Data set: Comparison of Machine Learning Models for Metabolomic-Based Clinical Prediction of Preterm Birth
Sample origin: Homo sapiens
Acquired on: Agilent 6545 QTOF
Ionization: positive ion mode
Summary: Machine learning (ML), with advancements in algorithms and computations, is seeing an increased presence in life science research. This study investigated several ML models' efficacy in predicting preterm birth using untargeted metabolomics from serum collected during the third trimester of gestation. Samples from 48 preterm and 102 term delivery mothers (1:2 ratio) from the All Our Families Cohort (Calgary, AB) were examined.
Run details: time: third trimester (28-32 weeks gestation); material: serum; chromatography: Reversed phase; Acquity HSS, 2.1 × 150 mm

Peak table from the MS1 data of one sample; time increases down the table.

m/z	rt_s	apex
301.456	289	9.1e2
161.057	289	6.0e2
781.949	289	5.7e2
451.680	289	1.3e3
837.481	289	6.8e2
896.017	289	6.7e2
902.522	289	6.2e2
845.488	289	5.9e2
973.062	289	5.5e2
165.088	290	3.5e3
251.124	290	2.5e3
215.125	290	1.1e3
886.010	290	1.1e3
580.344	290	9.8e2
887.515	290	5.8e2
528.319	290	5.7e2
249.109	290	1.9e3
950.548	290	1.3e3
318.164	290	1.2e3
191.067	290	1.2e3
613.338	290	1.1e3
257.099	290	8.9e2
698.404	290	8.3e2
894.012	290	6.9e2
819.164	290	6.5e2
475.323	290	6.5e2
950.046	290	5.8e2
123.080	291	1.7e3
788.465	291	1.6e3
958.573	291	1.2e3
195.118	291	9.8e2
594.843	291	9.4e2
942.546	291	9.1e2
140.546	291	5.8e2
421.239	291	3.8e3
95.085	291	1.1e3
224.125	291	9.5e2
151.075	291	8.4e2
297.179	291	7.1e2
203.065	291	6.1e2
183.101	291	5.6e2
219.122	291	5.5e2
201.111	291	1.5e3
247.054	291	7.8e2
455.261	291	6.8e2
538.808	292	1.3e3
483.274	292	1.3e3
951.050	292	1.0e3
655.735	292	9.2e2
949.547	292	6.9e2
655.533	292	6.5e2
172.133	292	1.3e3
355.210	292	1.1e3
753.937	292	6.0e2
957.572	292	2.5e3
594.343	292	1.5e3
137.059	292	7.2e2
229.104	293	3.9e3
846.505	293	3.4e3
317.156	293	1.2e3
461.292	293	9.5e2
472.282	293	7.5e2
212.125	293	1.0e3
372.224	293	9.3e2
997.077	293	7.0e2
650.879	293	5.8e2
352.164	293	2.5e3
209.114	293	1.2e3
809.472	293	7.3e2
315.135	294	7.0e2
109.101	294	5.8e2
339.136	294	9.7e2
809.973	294	7.0e2
227.088	295	8.5e2
182.087	295	8.4e2
239.125	295	2.9e3
705.412	295	1.6e3
309.129	295	1.0e3
703.413	295	9.2e2
583.350	295	6.3e2
948.550	295	6.3e2
595.345	295	5.8e2
483.288	295	1.2e3
516.826	295	7.9e2
900.530	295	7.6e2
865.005	295	6.4e2
327.140	296	2.3e3
268.151	296	1.6e3
527.817	296	6.8e2
539.312	296	1.0e3
297.094	296	9.8e2
182.190	296	8.1e2
199.094	296	2.7e3
340.177	296	1.2e3
899.532	296	1.1e3
486.189	296	7.1e2
657.372	296	6.9e2
217.154	297	1.5e3
649.876	297	1.4e3
387.161	297	1.1e3
